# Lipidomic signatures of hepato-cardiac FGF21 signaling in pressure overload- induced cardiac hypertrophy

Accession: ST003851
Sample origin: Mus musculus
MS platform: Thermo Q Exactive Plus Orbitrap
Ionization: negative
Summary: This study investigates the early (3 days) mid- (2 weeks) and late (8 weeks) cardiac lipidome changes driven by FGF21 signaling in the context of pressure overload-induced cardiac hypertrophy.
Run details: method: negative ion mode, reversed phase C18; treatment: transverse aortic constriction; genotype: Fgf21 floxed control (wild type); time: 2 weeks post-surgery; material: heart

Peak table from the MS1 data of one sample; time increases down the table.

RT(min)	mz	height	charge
1.25	321.2204	1.9e5	1
1.25	273.0168	1.4e5	-
1.25	189.0071	1.3e5	-
1.25	557.3210	1.2e5	-
1.25	355.0203	1.2e5	-
1.25	624.3525	1.0e5	-
1.25	305.0231	9.5e4	-
1.25	561.0373	9.4e4	-
1.25	214.9930	9.1e4	-
1.25	197.0022	8.7e4	-
1.25	405.0174	8.6e4	-
1.25	162.9975	8.3e4	-
1.25	455.0144	8.3e4	-
1.25	532.2994	8.1e4	-
1.25	154.9913	7.7e4	-
1.25	423.0083	7.5e4	-
1.25	460.2841	7.4e4	-
1.25	336.9933	7.4e4	-
1.25	511.0401	7.1e4	-
1.25	583.0398	7.1e4	-
1.25	331.0028	7.0e4	-
1.25	533.0429	6.7e4	-
1.25	537.0180	6.7e4	-
1.25	467.0143	6.6e4	-
1.25	639.0290	6.4e4	-
1.26	608.3185	2.2e5	1
1.26	530.3028	2.0e5	-
1.26	255.2328	1.8e5	-
1.26	259.0010	1.4e5	-
1.26	238.9944	1.1e5	-
1.26	300.9919	1.1e5	-
1.26	373.0110	9.9e4	-
1.26	419.0331	9.2e4	-
1.26	392.8387	8.7e4	-
1.26	186.9977	8.1e4	-
1.26	487.0209	7.8e4	-
1.26	579.0275	7.7e4	-
1.26	473.0046	7.7e4	-
1.26	483.0089	7.5e4	-
1.26	589.0315	7.2e4	-
1.26	369.0363	7.0e4	-
1.26	305.0033	6.9e4	-
1.26	503.0158	6.9e4	-
1.26	183.0064	6.9e4	-
1.26	445.0318	6.8e4	-
1.26	451.0027	6.7e4	-
1.26	495.0290	6.6e4	-
1.26	385.0114	6.3e4	-
1.26	707.0533	6.3e4	-
1.27	241.0102	1.6e5	-
1.27	152.9956	1.5e5	-
1.27	791.1856	1.3e5	-
1.27	343.8533	1.2e5	-
1.27	319.0024	8.5e4	-
1.27	612.2613	8.5e4	-
1.27	289.0114	8.4e4	-
1.27	479.0334	8.0e4	-
1.27	451.0392	7.9e4	-
1.27	264.1607	7.9e4	-
1.27	469.0295	7.8e4	-
1.27	603.0469	7.7e4	-
1.27	391.0023	7.6e4	-
1.27	397.0310	7.5e4	-
1.27	315.0278	7.2e4	-
1.27	535.0219	7.1e4	-
1.27	477.0181	7.1e4	-
1.27	199.0014	7.0e4	-
1.27	308.9981	7.0e4	-
1.27	182.9864	6.9e4	-
1.27	278.9899	6.7e4	-
1.27	615.0462	6.4e4	-
1.28	1061.6802	2.2e5	-
1.28	444.3334	1.3e5	-
1.28	670.2891	1.2e5	-
1.28	323.0137	1.2e5	-
1.28	947.6118	1.2e5	-
1.28	365.0247	8.7e4	-
1.28	413.0059	8.7e4	-
1.28	413.0257	7.9e4	-
1.28	527.0351	7.1e4	-
1.28	301.0118	6.9e4	-
1.28	185.0020	6.6e4	-
1.28	279.0065	6.4e4	-
1.29	643.2541	1.2e5	-
1.29	230.9881	8.5e4	-
1.29	509.0245	6.6e4	-
1.29	399.0098	6.6e4	-
1.29	255.0061	6.5e4	-
1.30	452.2716	1.8e5	1
1.30	218.9880	1.6e5	-
1.30	176.9970	1.4e5	-
1.30	506.3254	1.2e5	-
1.30	447.0276	1.2e5	-
1.30	209.0035	1.2e5	-
1.30	229.0089	1.0e5	-
1.30	383.0155	9.2e4	-
1.30	387.0269	9.2e4	-
1.30	353.0246	8.1e4	-
1.30	445.0120	7.4e4	-
1.30	224.9950	6.4e4	-
1.31	1062.6830	1.0e5	-
1.31	415.0214	9.0e4	-
1.31	393.0196	7.8e4	-
1.31	260.9986	7.1e4	-
1.31	519.0271	6.7e4	-
1.32	314.8609	1.2e5	-
1.32	190.9927	7.7e4	-
1.32	245.0041	7.0e4	-
1.32	313.8630	6.6e4	-
1.32	248.9991	6.5e4	-
1.33	715.2760	1.0e5	-
1.33	307.0024	6.9e4	-
1.33	680.3251	6.3e4	-
1.34	470.3490	1.4e5	-
1.34	281.2488	1.3e5	-
1.34	454.2849	8.6e4	-
1.35	390.2690	1.3e5	-
1.35	301.9559	7.0e4	-
1.36	584.3576	2.9e5	1
1.36	287.9039	2.1e5	1
1.36	229.8612	1.2e5	-
1.36	230.9882	8.6e4	-
1.36	216.8455	7.3e4	-
1.39	277.8749	8.2e4	-
1.39	402.8812	6.6e4	-
1.40	220.8867	1.1e5	-
1.40	222.8838	8.1e4	-
1.41	592.3627	2.0e5	1
1.42	401.8813	2.0e5	-
1.42	161.9124	1.3e5	-
1.43	524.3362	2.7e5	1
1.43	219.8322	1.3e5	-
1.44	450.3594	1.5e5	1
1.46	200.8508	1.9e5	-
1.46	199.8637	8.1e4	-
1.46	684.4100	6.6e4	1
1.47	202.8621	8.2e4	-
1.49	202.8563	3.2e5	-
1.49	242.9056	8.9e4	-
1.50	417.8764	7.9e4	-
1.50	456.8332	7.5e4	-
1.54	256.9064	2.1e5	-
1.54	260.8991	1.2e5	-
1.54	300.7845	7.4e4	-
1.56	552.3679	8.4e4	1
1.57	466.2943	1.1e5	1
1.57	234.8196	7.2e4	-
1.63	299.7767	6.3e4	-
1.64	401.1431	8.1e4	-
1.65	202.8583	6.3e4	-
1.66	197.8558	9.0e4	-
1.71	283.7818	6.8e4	-
1.72	349.8172	6.9e4	-
1.75	401.0059	8.0e4	-
1.75	308.9981	7.7e4	-
1.76	820.2151	1.5e5	-
1.76	314.8609	1.3e5	-
1.76	230.9879	7.9e4	-
1.76	215.0130	7.3e4	-
1.76	406.1456	7.1e4	-
1.76	551.0336	6.5e4	-
1.76	349.0136	6.4e4	-
1.77	341.8579	2.7e5	-
1.77	585.3520	9.5e4	-
1.77	212.9972	9.5e4	-
1.77	367.0041	7.5e4	-
1.77	335.0142	6.6e4	-
1.78	351.0091	1.1e5	-
1.78	403.0215	7.1e4	-
1.78	171.0063	6.7e4	-
1.79	508.3307	2.1e5	1
1.79	636.3502	1.7e5	1
1.79	343.8533	1.3e5	-
1.79	560.3314	7.0e4	-
1.79	565.0489	6.9e4	-
1.80	558.3338	1.8e5	-
1.80	273.0169	1.4e5	-
1.80	819.2169	1.2e5	-
1.80	698.3203	9.7e4	-
1.80	392.8385	9.5e4	-
1.80	652.3838	9.2e4	1
1.80	671.2859	9.1e4	1
1.80	305.0232	7.9e4	-
1.80	487.0206	7.7e4	-
1.80	295.0014	7.7e4	-
1.80	453.0183	7.3e4	-
1.80	451.0394	7.1e4	-
1.80	477.0181	7.0e4	-
1.80	605.0432	6.3e4	-
1.81	472.3646	1.1e5	-
1.81	465.0180	8.5e4	-
1.81	371.0151	8.2e4	-
1.81	353.0050	7.1e4	-
1.81	385.0315	6.7e4	-
1.81	463.0226	6.5e4	-
1.82	373.0109	1.3e5	-
1.82	341.0043	1.0e5	-
1.82	821.2150	8.6e4	-
1.82	230.9882	8.5e4	-
1.82	479.0339	7.8e4	-
1.82	283.2645	7.7e4	-
1.82	208.9835	7.3e4	-
1.82	519.0267	6.9e4	-
1.82	583.0397	6.5e4	-
1.83	164.9957	7.5e4	-
1.83	501.0363	6.5e4	-
1.83	483.0455	6.3e4	-
1.84	245.0041	8.1e4	-
1.85	529.0308	7.0e4	-
1.86	594.3786	2.2e5	1
1.86	1003.6743	7.8e4	-
1.88	456.1617	2.8e5	1
1.88	625.0905	6.7e4	-
1.89	401.8813	2.8e5	-
1.89	570.1390	1.4e5	1
1.89	564.3313	1.0e5	-
1.89	219.8322	9.4e4	-
1.89	197.8558	7.4e4	-
1.89	216.8455	6.7e4	-
1.90	472.1564	9.6e4	-
1.90	283.7818	7.7e4	-
1.91	200.8506	1.6e5	-
1.91	417.8765	6.8e4	-
1.92	402.8814	8.0e4	-
1.94	277.8749	7.4e4	-
1.97	204.9886	7.6e4	-
1.97	547.0214	7.3e4	-
1.97	252.9905	7.0e4	-
1.98	212.9974	1.0e5	-
1.98	447.0277	8.1e4	-
1.98	469.0295	7.8e4	-
1.98	395.0153	6.8e4	-
1.99	160.9726	1.6e5	-
1.99	355.0203	1.3e5	-
1.99	337.0299	9.3e4	-
1.99	230.9882	7.8e4	-
1.99	245.0043	6.7e4	-
1.99	286.9963	6.4e4	-
2.00	226.9943	1.3e5	-
2.00	291.0075	1.3e5	-
2.00	267.0064	7.1e4	-
2.00	412.1927	6.9e4	-
2.00	503.1554	6.8e4	-
2.00	515.0151	6.7e4	-
2.01	156.9798	2.4e5	-
2.01	429.1955	1.8e5	-
2.01	241.0103	1.4e5	-
2.01	415.0216	1.1e5	-
2.01	433.0121	9.5e4	-
2.01	197.0023	9.4e4	-
2.01	192.9885	8.4e4	-
2.01	301.0120	7.8e4	-
2.01	497.0245	7.4e4	-
2.01	369.0359	6.9e4	-
2.01	533.0424	6.8e4	-
2.02	387.0268	1.0e5	-
2.02	186.9978	8.5e4	-
2.02	529.1207	8.4e4	-
2.03	486.1932	1.8e5	1
2.03	667.5332	1.6e5	1
2.03	353.0246	7.2e4	-
2.03	347.0139	6.3e4	-
2.05	437.0235	1.0e5	-
2.05	405.0175	9.5e4	-
2.05	162.9976	7.8e4	-
2.05	397.0309	7.1e4	-
2.06	209.0036	1.3e5	-
2.06	323.0138	1.2e5	-
2.06	303.2334	1.1e5	-
2.06	333.0188	1.0e5	-
2.06	419.0329	8.1e4	-
2.06	423.0083	7.1e4	-
2.07	259.0010	1.5e5	-
2.07	383.0155	9.3e4	-
2.07	365.0248	8.8e4	-
2.08	403.1588	2.8e5	1
2.08	223.0194	7.1e4	-
2.09	432.1616	1.1e5	-
2.15	287.9040	1.4e5	-
2.15	219.8323	1.0e5	-
2.16	401.8813	1.3e5	-
2.16	554.3834	1.2e5	-
2.17	429.1746	6.9e4	-
2.24	408.1615	1.1e5	-
2.25	229.8613	9.7e4	-
2.28	200.8510	1.6e5	-
2.35	256.9553	7.7e4	-
2.52	234.8196	9.4e4	-
2.53	300.7846	8.8e4	-
2.53	396.2185	6.9e4	-
2.54	466.3082	3.0e5	-
2.61	215.8454	1.9e5	-
2.65	596.3943	3.1e5	1
2.69	417.8764	7.8e4	-
2.74	197.8558	8.3e4	-
2.78	541.1291	9.2e4	1
2.80	220.8869	1.3e5	-
2.80	222.8839	7.4e4	-
2.80	198.8735	6.4e4	-
2.84	356.1617	7.9e4	-
2.88	384.1619	2.1e5	1
2.88	212.9973	8.0e4	-
2.88	498.1389	7.3e4	-
2.88	161.8929	6.6e4	-
2.91	323.0139	1.0e5	-
2.91	387.0267	9.3e4	-
2.91	365.0247	8.9e4	-
2.91	427.0212	6.7e4	-
2.92	341.0044	1.2e5	-
2.92	305.0232	9.5e4	-
2.92	401.0059	9.1e4	-
2.92	229.0090	8.8e4	-
2.92	230.9880	7.7e4	-
2.92	423.0081	7.5e4	-
2.92	501.0363	7.1e4	-
2.92	313.0123	6.8e4	-
2.92	519.0269	6.6e4	-
2.92	301.0120	6.6e4	-
2.93	333.0187	9.4e4	-
2.93	369.0360	9.4e4	-
2.93	197.0023	9.2e4	-
2.93	383.0156	8.4e4	-
2.93	162.9976	8.1e4	-
2.93	186.9978	7.9e4	-
2.93	308.9981	7.7e4	-
2.93	529.0307	7.2e4	-
2.93	391.0021	6.7e4	-
2.93	566.7120	6.7e4	-
2.94	260.8991	2.3e5	-
2.94	337.0300	8.9e4	-
2.94	479.0337	7.9e4	-
2.94	331.8294	7.8e4	-
2.94	368.9997	7.1e4	-
2.94	451.0392	7.0e4	-
2.94	575.0527	6.7e4	-
2.94	611.0340	6.4e4	-
2.95	514.2243	2.3e5	1
2.95	343.8535	1.7e5	-
2.95	579.0279	8.0e4	-
2.95	492.7820	6.9e4	-
2.97	332.8273	2.0e5	-
2.97	843.4904	1.7e5	1
2.97	780.5221	1.7e5	1
2.97	531.1868	1.3e5	-
2.97	314.8609	1.3e5	-
2.97	528.1871	1.1e5	-
2.97	529.1854	1.0e5	-
2.97	527.1861	8.6e4	-
2.97	465.0179	8.2e4	-
2.97	565.7144	7.7e4	-
2.97	530.1876	7.3e4	-
2.97	313.8631	7.2e4	-
2.97	825.0740	6.8e4	-
2.97	525.1880	6.7e4	-
2.97	645.1302	6.6e4	-
2.97	297.1628	6.3e4	-
2.98	339.2005	2.3e5	1
2.98	840.4910	1.4e5	-
2.98	841.4902	1.3e5	-
2.98	297.1532	1.2e5	-
2.98	842.4915	1.2e5	-
2.98	837.4915	9.8e4	-
2.98	340.9408	9.5e4	-
2.98	243.9529	9.2e4	-
2.98	447.0280	8.7e4	-
2.98	555.1573	7.5e4	-
2.98	497.0247	7.5e4	-
2.98	440.2240	6.6e4	-
2.98	311.1636	6.5e4	-
2.98	906.0136	6.4e4	-
2.99	403.3070	2.0e5	-
2.99	490.7864	1.5e5	-
2.99	722.6000	1.3e5	-
2.99	340.8602	1.3e5	-
2.99	489.7887	9.8e4	-
2.99	265.1481	9.7e4	-
2.99	757.0847	8.5e4	-
2.99	383.1902	7.9e4	-
2.99	503.1919	7.0e4	-
2.99	519.1866	6.7e4	-
3.00	161.9124	2.5e5	-
3.00	491.7841	9.9e4	-
3.00	433.0121	8.9e4	-
3.00	515.0150	7.2e4	-
3.00	431.0325	6.6e4	-
3.01	199.8638	1.6e5	-
3.01	190.8583	1.1e5	-
3.01	469.0295	8.8e4	-
3.01	192.8554	6.9e4	-
3.01	543.0466	6.6e4	-
3.02	202.8583	1.2e5	-
3.02	259.9042	1.1e5	-
3.02	473.2829	1.1e5	-
3.02	293.1763	9.9e4	-
3.02	419.0330	9.0e4	-
3.02	565.0488	7.8e4	-
3.02	183.9162	7.0e4	-
3.03	355.0204	1.4e5	-
3.03	511.0398	8.2e4	-
3.04	273.0170	1.1e5	-
